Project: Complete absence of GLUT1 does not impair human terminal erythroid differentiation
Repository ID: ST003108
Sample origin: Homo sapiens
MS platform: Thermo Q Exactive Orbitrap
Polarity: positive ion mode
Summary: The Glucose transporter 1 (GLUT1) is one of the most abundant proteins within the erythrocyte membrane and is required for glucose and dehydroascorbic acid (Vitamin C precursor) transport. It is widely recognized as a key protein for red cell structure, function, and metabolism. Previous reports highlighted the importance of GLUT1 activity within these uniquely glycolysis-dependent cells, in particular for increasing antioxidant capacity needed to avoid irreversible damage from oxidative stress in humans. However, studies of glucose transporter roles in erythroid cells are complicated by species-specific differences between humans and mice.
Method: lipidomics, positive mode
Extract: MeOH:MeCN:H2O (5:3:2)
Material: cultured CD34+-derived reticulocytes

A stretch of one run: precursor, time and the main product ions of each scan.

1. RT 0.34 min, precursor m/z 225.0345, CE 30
strong (>30%): 104.9927
medium (5-30%): 116.9925 119.0191 135.0034 142.0352 164.9299
weak (<5%): 62.9826 82.9457 92.1046 142.9480 160.0463 161.0658 165.0147 179.0761 225.0366

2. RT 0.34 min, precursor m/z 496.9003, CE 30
strong (>30%): 136.9402
medium (5-30%): 112.8961 176.8756 218.9431 234.9169 299.0436 315.0169 317.0148
weak (<5%): 92.1011 97.8950 160.9010 217.2188 283.0714 290.2238

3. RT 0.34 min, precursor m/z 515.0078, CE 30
strong (>30%): 104.9927 186.9953 268.9983
medium (5-30%): 112.8960 277.0618 299.0441
weak (<5%): 128.9533 180.9038 196.8779 268.9158

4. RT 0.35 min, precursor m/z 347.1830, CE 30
strong (>30%): 347.1827
medium (5-30%): 62.0694 168.8517 207.0141 207.7717

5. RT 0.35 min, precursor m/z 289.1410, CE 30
strong (>30%): 120.9662 162.9766 190.9714 208.9823 289.1401
medium (5-30%): 55.0402 75.9503 114.8926 186.8752 207.0139

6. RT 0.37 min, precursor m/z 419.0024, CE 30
strong (>30%): 299.0439
medium (5-30%): 104.9927 112.8959 114.8933 135.0803 283.0709
weak (<5%): 77.8912 358.0134

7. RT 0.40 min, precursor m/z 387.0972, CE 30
strong (>30%): 92.1013 104.9291 180.9038 196.8779 362.3675 384.0204 387.0966

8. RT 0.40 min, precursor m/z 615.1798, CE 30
strong (>30%): 615.1797
medium (5-30%): 556.1666
weak (<5%): 92.1030 497.1554 597.1713

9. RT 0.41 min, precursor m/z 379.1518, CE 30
strong (>30%): 92.1043 115.1566 120.9657 150.1980 192.0634 320.1571
medium (5-30%): 62.9735

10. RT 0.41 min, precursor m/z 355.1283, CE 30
strong (>30%): 191.0770 355.1231
medium (5-30%): 60.9631 62.9823 78.9563 92.1047 92.9907 103.0763 104.8679 148.1564 164.9298 223.1013 261.0224 292.7799

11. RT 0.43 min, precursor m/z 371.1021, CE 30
strong (>30%): 94.9300 180.9037 285.0073
medium (5-30%): 73.0477 85.9013 91.0581 100.8785 347.6564 371.1015

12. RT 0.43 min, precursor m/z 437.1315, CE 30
strong (>30%): 78.9563 142.9480 355.1290
medium (5-30%): 65.0009 92.1024 124.9818 140.0750 159.8232 189.0856

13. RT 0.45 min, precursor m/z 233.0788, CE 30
strong (>30%): 130.0865 233.0784
medium (5-30%): 63.9977 92.1031 119.8801 127.1241 167.9316 173.0316 191.0441 222.2327

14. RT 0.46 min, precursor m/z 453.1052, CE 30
strong (>30%): 64.8912 67.0917 81.0873 92.1032 161.9689

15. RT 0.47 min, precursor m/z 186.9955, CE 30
strong (>30%): 104.9927
weak (<5%): 98.9846 140.9950

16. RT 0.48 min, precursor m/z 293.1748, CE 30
strong (>30%): 112.8965 128.9534 209.1174 293.1730
medium (5-30%): 92.1001 237.1109 254.3216 260.9929

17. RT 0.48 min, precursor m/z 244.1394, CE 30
strong (>30%): 119.0191 142.0350 161.0657 179.0758
medium (5-30%): 101.0089 112.0420 137.0290 160.0453 184.9380 203.0526
weak (<5%): 60.0213 65.9165 77.0745

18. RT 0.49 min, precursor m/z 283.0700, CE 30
strong (>30%): 283.0697
weak (<5%): 95.1028 112.1210 120.9662 225.0439

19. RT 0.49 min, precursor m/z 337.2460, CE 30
strong (>30%): 59.0613 89.0017 92.1031 126.0527 179.2105 217.8222 265.9649 279.2393

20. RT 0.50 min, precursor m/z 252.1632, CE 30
strong (>30%): 73.9095 84.0814 92.1028 169.0360 182.7924

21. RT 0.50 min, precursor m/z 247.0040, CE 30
strong (>30%): 104.9927 164.9303
medium (5-30%): 67.9647 82.9455 96.9359 98.9848 102.9632 140.9947 146.9825 162.9919 229.2706

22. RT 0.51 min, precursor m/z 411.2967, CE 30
strong (>30%): 352.2230
medium (5-30%): 104.9921
weak (<5%): 51.0007 54.9646 182.9992 237.7911 338.0246 387.0858

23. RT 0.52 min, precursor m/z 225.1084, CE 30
strong (>30%): 119.0192 142.0349 161.0659
medium (5-30%): 92.1038 101.0088 124.0244 137.0294 160.0455 179.0768
weak (<5%): 72.0983 78.9499 81.0223 95.0862 109.1014 123.0813 150.0881

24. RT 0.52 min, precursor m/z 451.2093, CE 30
strong (>30%): 51.0806 56.0177 89.9221 92.0999 92.1047 274.9347 359.7690

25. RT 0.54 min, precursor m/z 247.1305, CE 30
strong (>30%): 104.9926
medium (5-30%): 64.0880 80.0653 82.9455 98.9848 114.0914 140.9950 161.9897 164.9300 247.1311

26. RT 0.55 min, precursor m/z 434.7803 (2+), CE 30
strong (>30%): 102.0918 123.1167 202.1078 334.7267 485.2848
medium (5-30%): 62.0609 81.0706 105.8032 118.9359 184.1329 193.1379 284.1833 304.9413 362.0444 434.7782 445.9309 685.3834 707.1971

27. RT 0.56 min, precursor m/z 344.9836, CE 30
strong (>30%): 92.1035 104.9928
medium (5-30%): 69.9904 94.9300 106.9222 134.1539 262.9807 280.9049

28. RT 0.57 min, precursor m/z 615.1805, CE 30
strong (>30%): 92.1026 131.2792 153.4573 615.1812
medium (5-30%): 53.4509 97.2525 117.0446

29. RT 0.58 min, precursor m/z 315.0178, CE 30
strong (>30%): 92.1048 171.1777 212.0699 281.7475 315.0166

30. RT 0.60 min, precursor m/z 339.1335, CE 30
strong (>30%): 339.1328
medium (5-30%): 92.1048 331.2406
weak (<5%): 54.0633 58.0647 188.0844 188.1016 329.0144

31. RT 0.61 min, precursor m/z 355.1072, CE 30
strong (>30%): 355.1069
weak (<5%): 61.9900 92.1032

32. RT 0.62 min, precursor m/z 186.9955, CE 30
strong (>30%): 104.9927
medium (5-30%): 92.1035 98.9845 140.9943
weak (<5%): 95.0331

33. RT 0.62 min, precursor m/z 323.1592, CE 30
strong (>30%): 323.1591
weak (<5%): 109.0288 127.0390 207.0054

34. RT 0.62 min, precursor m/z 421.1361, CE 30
strong (>30%): 339.1333
medium (5-30%): 142.9478 323.1589
weak (<5%): 92.1038 339.1752 361.1153

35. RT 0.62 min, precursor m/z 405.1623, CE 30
strong (>30%): 323.1591
weak (<5%): 363.1514

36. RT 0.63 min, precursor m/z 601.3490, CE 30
strong (>30%): 323.1591

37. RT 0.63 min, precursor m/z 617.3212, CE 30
strong (>30%): 339.1330
weak (<5%): 92.1048 339.0906 339.1754 617.3134

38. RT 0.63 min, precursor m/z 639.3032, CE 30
strong (>30%): 339.1332
medium (5-30%): 323.1585 361.1144 639.2988

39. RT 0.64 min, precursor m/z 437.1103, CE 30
strong (>30%): 355.1072
medium (5-30%): 158.9220 209.1164 335.1501 339.1327 349.8829 377.0894
weak (<5%): 135.0803 209.1965 346.2233

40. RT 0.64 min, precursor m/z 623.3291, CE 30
strong (>30%): 323.1591
medium (5-30%): 623.3268
weak (<5%): 92.1034 363.1502

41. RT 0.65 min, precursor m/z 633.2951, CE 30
strong (>30%): 355.1069
medium (5-30%): 57.9670 60.0503 92.1049 93.9501 298.2790 307.1815 361.3244 366.3948 398.3149

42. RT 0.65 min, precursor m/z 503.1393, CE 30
strong (>30%): 339.1334
medium (5-30%): 163.1240 284.9498 323.1591

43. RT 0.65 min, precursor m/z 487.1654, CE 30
strong (>30%): 323.1593
medium (5-30%): 59.0612
weak (<5%): 59.9778 159.1257 279.3276 364.1863

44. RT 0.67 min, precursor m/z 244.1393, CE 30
strong (>30%): 119.0192 142.0349 161.0658 179.0764
medium (5-30%): 92.1015 92.1068 101.0090 124.0244 137.0296 160.0455 179.0408 186.2104 203.0526
weak (<5%): 99.0070 177.9931 191.7676

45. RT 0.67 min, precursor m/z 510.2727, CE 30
strong (>30%): 92.1033 174.0304 192.0412 394.1664 452.2201
medium (5-30%): 62.0876 258.0888 291.2191 394.9755 426.6599

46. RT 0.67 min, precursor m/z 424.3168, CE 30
strong (>30%): 59.0612 92.1041 323.1606 339.1310
medium (5-30%): 264.9271 289.7126 354.2520 357.0082 380.3069 399.7410 401.1771

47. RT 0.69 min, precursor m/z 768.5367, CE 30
strong (>30%): 102.0917 768.5379
medium (5-30%): 70.9593 122.1105 202.1076 230.9449 268.7798 385.2708 427.2660 508.4828 614.8575

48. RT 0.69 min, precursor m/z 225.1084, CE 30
strong (>30%): 119.0191 142.0350 161.0659
medium (5-30%): 92.1038 101.0089 124.0247 137.0295 160.0455 179.0756
weak (<5%): 166.8119 197.0964

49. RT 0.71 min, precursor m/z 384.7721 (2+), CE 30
strong (>30%): 102.0917
medium (5-30%): 62.0608 84.0813 123.1168 128.1072 202.1075 234.1779 384.7724 585.3740
weak (<5%): 81.0705 92.1037 103.0247 177.3607 331.3755 343.3819 365.0912 472.5732 698.6375

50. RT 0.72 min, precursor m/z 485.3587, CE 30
strong (>30%): 102.0917 135.0808 184.1710 368.0473 485.3545
medium (5-30%): 69.0052 83.0995 330.8727

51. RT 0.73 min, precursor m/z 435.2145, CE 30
strong (>30%): 59.0611 71.0356 92.1024 233.9030 435.2108

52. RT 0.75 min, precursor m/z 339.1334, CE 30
strong (>30%): 92.1036 339.1335
medium (5-30%): 71.9587 92.8666 117.9229 137.9512 221.7841 231.8104 236.9169 241.3022 274.8565

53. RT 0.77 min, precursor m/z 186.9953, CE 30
strong (>30%): 104.9927
medium (5-30%): 92.1054 98.9847 140.9947
weak (<5%): 59.9486 92.1003 111.0423

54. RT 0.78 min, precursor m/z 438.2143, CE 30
strong (>30%): 61.9719 119.9033 234.0202 237.2118 366.3528

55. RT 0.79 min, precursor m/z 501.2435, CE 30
strong (>30%): 419.2387
medium (5-30%): 77.8946 77.8991 80.9441 90.9654 92.1043 162.1979 205.0130 275.8743 378.2773

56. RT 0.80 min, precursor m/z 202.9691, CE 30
strong (>30%): 101.0088 119.0190 137.0298
medium (5-30%): 56.9747 62.0608 102.0918 103.0951 120.9657 128.0508 161.0658 179.0764 179.9781

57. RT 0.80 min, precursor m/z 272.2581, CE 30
strong (>30%): 272.2576
medium (5-30%): 58.0658 82.8809 92.1028 104.0712 241.7685

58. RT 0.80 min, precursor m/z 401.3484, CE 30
strong (>30%): 240.2319
medium (5-30%): 72.6974 92.1013 95.0596 101.3363 109.7598
weak (<5%): 77.4765

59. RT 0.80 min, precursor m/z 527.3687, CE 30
strong (>30%): 54.0036 80.0667 84.9968 144.1020 527.3690

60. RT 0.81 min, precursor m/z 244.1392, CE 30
strong (>30%): 119.0191 142.0347 161.0659 179.0763
medium (5-30%): 101.0089 124.0245 137.0294 160.0458 184.0820
weak (<5%): 60.9644 80.0562 92.1037 132.9091 133.9586 143.0559

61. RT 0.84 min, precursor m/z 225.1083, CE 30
strong (>30%): 119.0192 142.0348 161.0659
medium (5-30%): 101.0088 124.0245 137.0293 160.0453 179.0759
weak (<5%): 68.0084 82.9986 87.0152 95.0856 135.0141 184.0830

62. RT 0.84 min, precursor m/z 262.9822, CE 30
strong (>30%): 104.9927 119.0192 161.0656 179.0764
medium (5-30%): 92.1032 101.0090 137.0297 144.9931 188.9093 229.8799

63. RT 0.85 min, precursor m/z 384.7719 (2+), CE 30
strong (>30%): 102.0917 384.7707
medium (5-30%): 62.0609 81.0706 84.0815 123.1169 184.1699 202.1065 234.1770 284.1846 314.7108 334.7264 485.2910 585.3770
weak (<5%): 128.1069 270.7436 394.8432 713.8959

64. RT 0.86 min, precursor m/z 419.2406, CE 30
strong (>30%): 209.1168 419.2384
medium (5-30%): 92.1019 104.8589 135.0808 159.1603 185.0332 231.0441

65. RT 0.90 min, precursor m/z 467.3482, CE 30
strong (>30%): 59.0612 102.0918 385.2697 467.3484
medium (5-30%): 92.1013 100.9190 104.9788 166.1583 202.1064 324.2165 336.9030

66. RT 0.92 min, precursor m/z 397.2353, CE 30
strong (>30%): 92.1019 267.1235
medium (5-30%): 97.8756 142.1320 194.9713 360.2534

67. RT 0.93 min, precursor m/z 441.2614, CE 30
strong (>30%): 92.1021 209.1552 271.1960 335.8024 441.2583

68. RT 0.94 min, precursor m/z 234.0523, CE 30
strong (>30%): 133.0045 133.9889 151.0143 157.0044 174.0311 175.0149 192.0410
medium (5-30%): 57.9057 59.0612 175.9991

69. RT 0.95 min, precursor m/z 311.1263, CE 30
strong (>30%): 56.8644 60.9018 63.9245 66.3970 80.9027 86.7518 91.1584 130.4206 141.1913

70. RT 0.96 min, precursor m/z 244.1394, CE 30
strong (>30%): 119.0191 137.0293 142.0348 161.0659 179.0763
medium (5-30%): 92.1025 101.0089 124.0240 160.0453 184.0807
weak (<5%): 56.0302 132.8399 143.0554 179.9783

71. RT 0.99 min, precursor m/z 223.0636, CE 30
strong (>30%): 92.1031 98.9757 113.9910 116.9861 149.0234 223.0640

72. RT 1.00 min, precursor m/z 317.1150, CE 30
strong (>30%): 62.3040 77.4481 98.1083 99.9051 103.3915 212.5576 261.9069

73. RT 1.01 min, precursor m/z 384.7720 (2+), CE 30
strong (>30%): 102.0919 384.7709
medium (5-30%): 56.2234 60.4281 86.6165 123.1169 142.5021 157.8658 158.1596 173.1979 202.1081 234.1784 235.3779 331.5876 334.7277 585.3697 697.4883 738.7670

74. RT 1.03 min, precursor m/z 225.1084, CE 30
strong (>30%): 119.0192 142.0349 161.0658
medium (5-30%): 101.0087 124.0246 137.0293 160.0452 179.0766
weak (<5%): 165.0504 184.0821 203.8456
